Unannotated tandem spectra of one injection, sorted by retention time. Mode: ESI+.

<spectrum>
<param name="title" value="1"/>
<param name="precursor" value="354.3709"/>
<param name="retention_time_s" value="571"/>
<mz_values>172.1662 199.0720 283.1721 354.3675</mz_values>
<intensity_values>55 114 91 999</intensity_values>
</spectrum>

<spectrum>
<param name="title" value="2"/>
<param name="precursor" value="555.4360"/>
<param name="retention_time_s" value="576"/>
<mz_values>87.0441 123.1144 124.0885 132.0887 160.0718 161.0763 163.9151 189.1604 223.0678 227.2037 233.1687 237.1645 244.0754 284.2909 286.3155 308.2566 313.2529 315.1971 316.2472 321.2756 343.2873 445.9755 536.4954 538.4487 553.2678 553.3463 553.8521 555.4321</mz_values>
<intensity_values>296 104 283 107 456 65 111 78 120 68 65 72 81 72 85 94 91 72 68 75 62 81 81 127 91 107 120 999</intensity_values>
</spectrum>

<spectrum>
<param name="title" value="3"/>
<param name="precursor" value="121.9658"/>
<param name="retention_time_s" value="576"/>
<mz_values>121.9653 122.0849</mz_values>
<intensity_values>999 67</intensity_values>
</spectrum>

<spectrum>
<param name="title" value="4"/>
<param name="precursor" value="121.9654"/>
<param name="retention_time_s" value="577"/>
<mz_values>121.9651 122.0647 122.0933</mz_values>
<intensity_values>999 46 125</intensity_values>
</spectrum>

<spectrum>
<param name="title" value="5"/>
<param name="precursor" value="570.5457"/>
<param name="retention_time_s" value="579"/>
<mz_values>81.0683 83.0855 95.0842 97.0993 109.1003 237.2181 254.2791 266.2828 280.2974 284.2954 285.2946 286.2733 286.3012 298.3110 300.3119 308.2956 326.3022 327.3074 534.5195 535.5279 552.5349 553.4767 553.5413 554.5487 567.4663 568.4613 568.5399 570.5475</mz_values>
<intensity_values>21 31 18 15 21 15 37 128 79 191 28 16 14 53 18 28 22 24 93 41 440 21 172 32 17 25 57 999</intensity_values>
</spectrum>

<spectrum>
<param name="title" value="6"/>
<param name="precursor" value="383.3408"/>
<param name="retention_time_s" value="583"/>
<mz_values>129.0490 171.0916 172.0952 186.1184 187.1226 188.1239 227.1452 227.1804 273.2213 338.3438 339.3403 341.4041 368.3083 369.3257 381.3300 383.3441</mz_values>
<intensity_values>89 40 45 205 334 177 45 60 40 89 47 36 47 57 36 999</intensity_values>
</spectrum>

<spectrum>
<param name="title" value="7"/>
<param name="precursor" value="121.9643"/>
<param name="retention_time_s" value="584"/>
<mz_values>121.9412 121.9659 122.0678 122.0960</mz_values>
<intensity_values>69 999 34 47</intensity_values>
</spectrum>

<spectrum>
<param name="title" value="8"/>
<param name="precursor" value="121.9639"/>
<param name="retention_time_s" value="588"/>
<mz_values>121.9649 122.0711 122.0950</mz_values>
<intensity_values>999 36 96</intensity_values>
</spectrum>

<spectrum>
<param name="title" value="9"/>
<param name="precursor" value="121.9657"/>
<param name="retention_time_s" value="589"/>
<mz_values>121.8161 121.9660 122.0964</mz_values>
<intensity_values>45 999 114</intensity_values>
</spectrum>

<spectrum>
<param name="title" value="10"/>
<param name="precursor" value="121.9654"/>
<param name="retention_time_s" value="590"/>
<mz_values>121.8859 121.9648 122.0732 122.0959</mz_values>
<intensity_values>43 999 116 65</intensity_values>
</spectrum>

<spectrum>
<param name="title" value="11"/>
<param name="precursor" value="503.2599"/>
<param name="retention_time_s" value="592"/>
<mz_values>157.1205 240.1394 400.1934 432.9933 443.3416 458.2524 459.3507 486.4721 500.4536 500.4865 501.2740 501.3411 501.5129</mz_values>
<intensity_values>411 548 372 411 313 411 431 686 705 548 607 999 568</intensity_values>
</spectrum>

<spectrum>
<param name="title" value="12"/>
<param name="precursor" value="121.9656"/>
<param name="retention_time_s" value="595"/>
<mz_values>121.9652 122.0713 122.0907</mz_values>
<intensity_values>999 53 88</intensity_values>
</spectrum>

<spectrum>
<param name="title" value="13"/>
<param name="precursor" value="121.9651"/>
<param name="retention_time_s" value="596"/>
<mz_values>120.9880 121.9366 121.9639 122.0712 122.0940</mz_values>
<intensity_values>53 66 999 98 137</intensity_values>
</spectrum>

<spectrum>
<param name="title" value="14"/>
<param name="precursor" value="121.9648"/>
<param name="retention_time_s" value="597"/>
<mz_values>103.9526 105.0440 121.9654</mz_values>
<intensity_values>31 40 999</intensity_values>
</spectrum>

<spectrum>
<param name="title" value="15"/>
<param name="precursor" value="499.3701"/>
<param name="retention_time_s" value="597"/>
<mz_values>104.9914 120.0098 125.1329 148.1197 159.0900 173.1105 203.1295 258.2381 272.9664 314.1724 317.0175 353.2127 457.2776 457.3333 496.1151 496.3266 496.5773 499.3734</mz_values>
<intensity_values>330 75 72 49 80 55 66 46 66 80 63 92 55 98 80 95 149 999</intensity_values>
</spectrum>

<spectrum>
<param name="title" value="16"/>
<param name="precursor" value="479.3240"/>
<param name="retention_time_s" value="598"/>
<mz_values>98.9826 124.9384 163.1457 170.0907 283.1713 311.1387 343.2172 459.2740 459.3797 462.5030 477.2218 477.4294 479.3210</mz_values>
<intensity_values>137 44 42 46 54 41 37 42 54 39 48 127 999</intensity_values>
</spectrum>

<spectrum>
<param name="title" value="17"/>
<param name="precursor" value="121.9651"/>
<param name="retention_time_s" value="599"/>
<mz_values>121.9268 121.9656 122.0290 122.0941</mz_values>
<intensity_values>94 999 91 298</intensity_values>
</spectrum>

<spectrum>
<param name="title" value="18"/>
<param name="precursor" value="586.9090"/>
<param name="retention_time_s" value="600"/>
<mz_values>83.0856 97.0626 111.1180 123.1200 126.0281 153.0748 168.0344 221.0795 227.2008 243.0145 271.1466 273.2049 280.3002 281.2645 281.2937 302.2030 308.2998 309.3064 311.2909 313.3282 473.8069 527.3900 566.5499 567.5546 583.4774 584.4306 584.5713 586.9025</mz_values>
<intensity_values>176 153 113 162 153 108 113 126 135 189 113 108 122 144 180 144 252 239 113 131 198 149 468 167 126 216 999 167</intensity_values>
</spectrum>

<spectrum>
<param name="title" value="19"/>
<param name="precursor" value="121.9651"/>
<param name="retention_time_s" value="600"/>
<mz_values>108.9451 121.9659</mz_values>
<intensity_values>46 999</intensity_values>
</spectrum>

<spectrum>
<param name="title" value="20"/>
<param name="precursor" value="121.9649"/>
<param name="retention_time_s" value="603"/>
<mz_values>103.9543 121.9657</mz_values>
<intensity_values>13 999</intensity_values>
</spectrum>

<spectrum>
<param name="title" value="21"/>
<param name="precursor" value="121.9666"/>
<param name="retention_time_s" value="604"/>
<mz_values>121.9645 122.0740 122.0942</mz_values>
<intensity_values>999 93 66</intensity_values>
</spectrum>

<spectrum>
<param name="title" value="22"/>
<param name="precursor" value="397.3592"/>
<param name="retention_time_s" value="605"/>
<mz_values>83.0839 186.1143 187.1193 188.1260 199.1193 200.1306 256.9333 377.0165 395.1847 395.4137 397.3593</mz_values>
<intensity_values>60 145 376 58 129 65 55 44 39 60 999</intensity_values>
</spectrum>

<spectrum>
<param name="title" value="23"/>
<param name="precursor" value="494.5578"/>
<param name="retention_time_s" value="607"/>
<mz_values>175.1467 211.0364 242.2828 278.1261 284.2818 343.8190 402.4427 435.2363 437.2041 450.9946 453.2807 453.3380 474.2870 481.3037 492.5399</mz_values>
<intensity_values>749 409 703 409 363 431 409 703 658 613 477 794 658 363 999</intensity_values>
</spectrum>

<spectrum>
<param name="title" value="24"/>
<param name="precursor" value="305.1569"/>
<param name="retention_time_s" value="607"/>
<mz_values>87.9774 91.0536 152.0102 212.2410 301.8024 303.1402 305.1555</mz_values>
<intensity_values>63 135 42 99 34 184 999</intensity_values>
</spectrum>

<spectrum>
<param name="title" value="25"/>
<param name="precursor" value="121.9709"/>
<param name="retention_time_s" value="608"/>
<mz_values>103.4354</mz_values>
<intensity_values>999</intensity_values>
</spectrum>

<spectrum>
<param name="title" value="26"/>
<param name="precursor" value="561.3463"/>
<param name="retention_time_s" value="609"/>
<mz_values>87.0448 90.9781 124.0870 197.0797 202.1075 250.1358 253.2621 262.2444 280.0308 282.2816 282.8459 283.2822 336.3617 360.3656 402.2071 469.3236 472.1436 515.3178 522.2666 543.1357 546.4145 546.5410 548.5373 558.5226 559.2911 559.3814 559.4563 559.5169</mz_values>
<intensity_values>71 48 91 48 54 77 71 54 48 125 62 51 94 65 94 60 57 71 68 68 82 77 54 68 51 999 74 153</intensity_values>
</spectrum>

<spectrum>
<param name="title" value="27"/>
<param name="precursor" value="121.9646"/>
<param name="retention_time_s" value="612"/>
<mz_values>95.0567 103.9519 105.0685 121.9659</mz_values>
<intensity_values>23 24 28 999</intensity_values>
</spectrum>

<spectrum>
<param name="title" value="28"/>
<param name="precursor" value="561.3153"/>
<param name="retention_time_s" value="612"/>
<mz_values>81.0321 83.0360 99.0792 101.0969 125.0722 182.1023 224.1470 248.1296 253.2611 255.2468 294.3067 301.2199 308.2993 308.3241 310.3083 316.1488 331.8450 371.2457 383.3229 458.2742 515.3232 519.2638 540.5281 558.5390 558.5841 559.3845 559.5123 561.3199</mz_values>
<intensity_values>53 58 58 69 61 61 63 61 58 92 71 77 55 63 66 69 61 61 69 69 87 58 55 55 82 806 373 999</intensity_values>
</spectrum>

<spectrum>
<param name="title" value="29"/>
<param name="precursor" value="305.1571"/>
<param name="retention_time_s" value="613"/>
<mz_values>91.0536 170.0306 187.0717 212.2399 246.1291 266.1260 303.1949 305.1578</mz_values>
<intensity_values>155 45 73 56 84 45 59 999</intensity_values>
</spectrum>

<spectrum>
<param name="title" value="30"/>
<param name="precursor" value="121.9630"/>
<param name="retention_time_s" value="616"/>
<mz_values>121.9652 122.1025</mz_values>
<intensity_values>999 67</intensity_values>
</spectrum>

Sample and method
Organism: Homo sapiens
Mass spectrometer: maXis
Study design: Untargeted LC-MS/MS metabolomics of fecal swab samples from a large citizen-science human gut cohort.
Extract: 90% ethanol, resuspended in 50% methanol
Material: feces
Clinical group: healthy
Project: AmericanGut3K dataset
